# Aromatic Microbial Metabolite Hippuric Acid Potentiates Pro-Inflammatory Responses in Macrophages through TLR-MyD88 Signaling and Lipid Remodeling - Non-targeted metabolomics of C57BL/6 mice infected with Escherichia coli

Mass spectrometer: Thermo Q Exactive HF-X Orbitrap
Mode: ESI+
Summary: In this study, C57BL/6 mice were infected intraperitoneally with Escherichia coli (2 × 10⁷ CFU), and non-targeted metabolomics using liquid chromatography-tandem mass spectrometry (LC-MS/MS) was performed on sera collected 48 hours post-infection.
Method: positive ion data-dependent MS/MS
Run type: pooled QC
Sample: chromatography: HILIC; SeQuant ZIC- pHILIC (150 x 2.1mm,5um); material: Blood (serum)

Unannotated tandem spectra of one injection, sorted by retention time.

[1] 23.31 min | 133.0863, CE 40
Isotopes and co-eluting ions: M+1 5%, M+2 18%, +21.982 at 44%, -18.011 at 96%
75.1003(30.5%);105.0705(100.0%)

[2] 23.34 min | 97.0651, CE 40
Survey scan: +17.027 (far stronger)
69.0451(13.0%);70.0654(15.4%);79.0545(16.3%);
80.9627(10.2%);97.0653(100.0%)

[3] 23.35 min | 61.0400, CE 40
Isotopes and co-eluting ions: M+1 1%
58.9851(1.0%);61.0399(100.0%)

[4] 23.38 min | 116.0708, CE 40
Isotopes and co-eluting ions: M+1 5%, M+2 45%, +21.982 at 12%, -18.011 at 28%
70.0653(100.0%);72.0810(53.9%);74.9277(44.3%);
116.0709(99.2%)

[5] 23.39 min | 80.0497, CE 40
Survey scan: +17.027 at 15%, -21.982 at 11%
53.0390(1.7%);80.0497(100.0%)

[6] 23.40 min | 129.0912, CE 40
57.0028(100.0%)

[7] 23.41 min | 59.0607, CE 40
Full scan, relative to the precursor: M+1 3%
55.1595(1.7%);59.0607(100.0%)

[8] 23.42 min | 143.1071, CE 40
53.4859(73.9%);59.2819(66.4%);80.1929(75.2%);
105.5950(64.6%);115.0872(100.0%);143.1067(83.6%)

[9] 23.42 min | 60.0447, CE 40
53.0843(3.2%);60.0447(100.0%)

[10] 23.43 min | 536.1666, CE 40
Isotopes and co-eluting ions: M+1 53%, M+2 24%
59.9501(7.7%);73.0470(37.6%);91.0578(15.0%);
117.9722(5.7%);128.1214(5.8%);149.0454(25.6%);
167.0561(28.9%);225.0430(9.4%);281.0526(13.1%);
283.0303(16.5%);299.0622(100.0%);344.9776(18.4%);
359.0292(9.0%);415.0375(17.9%);503.1051(17.9%)

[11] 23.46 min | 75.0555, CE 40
53.6570(4.4%);57.4915(5.2%);58.0291(100.0%);
60.9261(4.7%);61.5319(4.8%);71.3836(5.3%);
75.0556(49.8%)

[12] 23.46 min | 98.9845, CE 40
56.9708(2.2%);71.0496(2.0%);71.0608(2.5%);
77.9614(2.0%);80.9743(2.2%);82.0290(2.8%);
98.9845(100.0%)

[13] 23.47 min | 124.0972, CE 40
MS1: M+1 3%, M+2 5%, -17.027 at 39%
83.0606(100.0%);107.0606(78.0%)

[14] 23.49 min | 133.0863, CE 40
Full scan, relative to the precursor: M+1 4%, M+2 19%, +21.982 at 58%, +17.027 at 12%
89.0600(32.9%);91.0542(39.5%);105.0704(100.0%);
106.0659(46.0%)

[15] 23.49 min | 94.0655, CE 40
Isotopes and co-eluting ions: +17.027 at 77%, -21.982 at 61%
57.0420(2.2%);66.1465(2.2%);68.6192(2.1%);
94.0654(100.0%)

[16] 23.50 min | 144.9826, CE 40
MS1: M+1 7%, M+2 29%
52.1494(20.7%);58.1120(21.7%);62.7076(22.5%);
100.3429(27.1%);119.9433(26.9%);121.9663(100.0%)

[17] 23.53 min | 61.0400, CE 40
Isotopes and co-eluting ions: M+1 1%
54.8929(0.8%);61.0399(100.0%)

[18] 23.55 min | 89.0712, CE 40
71.0685(25.0%);72.0446(100.0%);72.0804(8.5%);
75.0323(8.2%);89.0711(18.0%)

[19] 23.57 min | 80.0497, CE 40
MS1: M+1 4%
53.0390(1.4%);80.0497(100.0%)

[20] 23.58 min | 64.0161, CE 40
62.1442(100.0%)

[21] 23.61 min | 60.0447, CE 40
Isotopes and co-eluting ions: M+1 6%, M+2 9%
51.2640(3.0%);60.0447(100.0%)

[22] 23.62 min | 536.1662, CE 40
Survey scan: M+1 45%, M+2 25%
73.0471(39.3%);91.0579(26.8%);149.0457(24.1%);
167.0560(40.4%);225.0438(12.8%);239.0970(8.6%);
266.9995(12.8%);281.0538(13.7%);283.0315(16.4%);
299.0622(100.0%);344.9787(14.7%);415.0391(11.1%);
503.1079(12.4%)

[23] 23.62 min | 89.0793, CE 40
71.0686(27.3%);72.0446(87.7%);72.0809(9.5%);
89.0791(100.0%)

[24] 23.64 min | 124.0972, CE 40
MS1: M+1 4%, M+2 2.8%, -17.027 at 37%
75.9170(49.3%);83.0602(100.0%)

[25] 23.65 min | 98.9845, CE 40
56.0500(3.0%);66.0784(2.0%);77.9045(2.3%);
98.9845(100.0%)

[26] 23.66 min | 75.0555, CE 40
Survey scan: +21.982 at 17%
58.0291(100.0%);75.0556(55.3%)

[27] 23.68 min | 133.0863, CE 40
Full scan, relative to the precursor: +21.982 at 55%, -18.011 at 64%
105.0700(100.0%)

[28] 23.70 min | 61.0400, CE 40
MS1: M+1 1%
61.0399(100.0%)

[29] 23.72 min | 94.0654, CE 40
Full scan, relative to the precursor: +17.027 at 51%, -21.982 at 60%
94.0654(100.0%)

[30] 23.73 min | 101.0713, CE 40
55.0546(80.7%);59.0607(100.0%);74.9524(35.7%);
101.0716(65.3%)

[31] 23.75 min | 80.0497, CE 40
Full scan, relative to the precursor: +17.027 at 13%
53.0389(1.6%);55.9526(0.8%);80.0497(100.0%)

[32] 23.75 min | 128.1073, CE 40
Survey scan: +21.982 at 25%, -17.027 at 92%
57.8933(20.8%);128.1075(100.0%)

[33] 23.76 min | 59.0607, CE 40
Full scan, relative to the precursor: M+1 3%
59.0495(34.2%);59.0607(100.0%)

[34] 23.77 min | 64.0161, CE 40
59.2742(100.0%);61.8944(93.1%)

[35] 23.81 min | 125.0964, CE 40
83.0496(47.2%);125.0966(100.0%)

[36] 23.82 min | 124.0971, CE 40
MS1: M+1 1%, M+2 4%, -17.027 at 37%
83.0605(91.2%);107.0609(100.0%)

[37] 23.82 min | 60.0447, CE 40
58.6605(3.7%);60.0447(100.0%);60.0559(24.4%);
60.0812(31.9%)

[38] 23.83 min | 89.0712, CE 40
71.0687(30.2%);72.0446(100.0%);79.0057(7.9%);
89.0724(18.6%)

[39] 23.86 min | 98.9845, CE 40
71.0494(2.4%);80.9738(2.3%);82.0293(2.5%);
98.9844(100.0%)

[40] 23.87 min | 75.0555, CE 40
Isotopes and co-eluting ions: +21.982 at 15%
58.0291(100.0%);69.1159(4.8%);71.0270(5.9%);
75.0555(51.3%)

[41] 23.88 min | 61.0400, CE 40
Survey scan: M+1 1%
50.0101(0.7%);50.9215(0.9%);52.0811(0.6%);
53.0597(0.7%);61.0399(100.0%)

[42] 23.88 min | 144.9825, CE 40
50.1993(23.5%);58.7853(21.9%);76.1364(22.6%);
79.9746(24.6%);121.9665(100.0%)

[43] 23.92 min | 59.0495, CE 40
59.0495(31.2%);59.0607(100.0%)

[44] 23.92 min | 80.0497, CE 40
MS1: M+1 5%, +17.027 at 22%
53.0390(1.0%);80.0497(100.0%)

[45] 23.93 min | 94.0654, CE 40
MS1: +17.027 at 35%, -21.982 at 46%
51.3671(2.0%);94.0654(100.0%)

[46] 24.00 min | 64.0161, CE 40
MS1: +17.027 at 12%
57.7529(100.0%)

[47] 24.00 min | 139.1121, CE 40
111.0561(66.3%);111.0917(61.5%);139.1119(100.0%)

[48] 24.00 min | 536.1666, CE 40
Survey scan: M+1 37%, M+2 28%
73.0472(31.2%);79.0208(5.9%);91.0576(26.9%);
137.8173(5.6%);149.0453(26.5%);149.1055(6.7%);
167.0562(30.5%);225.0435(10.0%);267.0007(12.0%);
281.0517(12.9%);283.0308(12.0%);299.0623(100.0%);
344.9767(14.4%);359.0309(9.0%);415.0384(18.3%);
503.1101(18.2%)

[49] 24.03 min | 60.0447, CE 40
52.2867(2.5%);54.4468(2.8%);55.7648(2.8%);
60.0447(100.0%)

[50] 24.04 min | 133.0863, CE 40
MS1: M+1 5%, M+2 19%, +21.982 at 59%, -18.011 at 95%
62.0348(25.7%);69.0605(36.2%);89.0600(37.2%);
105.0703(100.0%);129.9714(35.5%)

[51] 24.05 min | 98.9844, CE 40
71.0496(4.0%);75.9496(2.4%);82.0289(3.3%);
98.9844(100.0%)

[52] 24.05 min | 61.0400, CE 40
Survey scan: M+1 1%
61.0400(100.0%)

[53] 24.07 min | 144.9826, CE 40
62.9292(32.0%);117.0699(21.5%);121.9665(100.0%)

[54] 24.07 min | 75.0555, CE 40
57.0453(4.7%);57.1884(4.8%);58.0291(100.0%);
72.1527(5.5%);75.0554(64.3%)

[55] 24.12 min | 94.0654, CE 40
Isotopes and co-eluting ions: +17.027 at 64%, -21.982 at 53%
54.1639(2.0%);57.1977(2.0%);59.8633(2.2%);
60.6762(2.0%);71.8819(2.0%);94.0654(100.0%)

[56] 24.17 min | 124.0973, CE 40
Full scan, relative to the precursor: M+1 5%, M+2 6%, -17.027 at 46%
83.0605(100.0%)

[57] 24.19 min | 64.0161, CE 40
58.8351(100.0%)

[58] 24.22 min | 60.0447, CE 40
60.0447(100.0%);60.0559(20.7%);60.0811(29.4%)

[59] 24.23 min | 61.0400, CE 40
61.0400(100.0%)

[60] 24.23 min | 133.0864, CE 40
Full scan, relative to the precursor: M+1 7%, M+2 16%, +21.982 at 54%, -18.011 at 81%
89.8854(22.2%);105.0703(100.0%)

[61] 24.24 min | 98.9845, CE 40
55.0183(3.8%);71.0493(3.4%);82.0287(2.7%);
98.9845(100.0%)

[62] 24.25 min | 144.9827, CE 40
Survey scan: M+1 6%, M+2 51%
56.0865(22.8%);111.9010(26.4%);121.9661(100.0%);
135.1660(29.1%)

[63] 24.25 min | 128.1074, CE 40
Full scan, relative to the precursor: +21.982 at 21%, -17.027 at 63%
60.0448(27.0%);105.8727(26.9%);128.1076(100.0%)
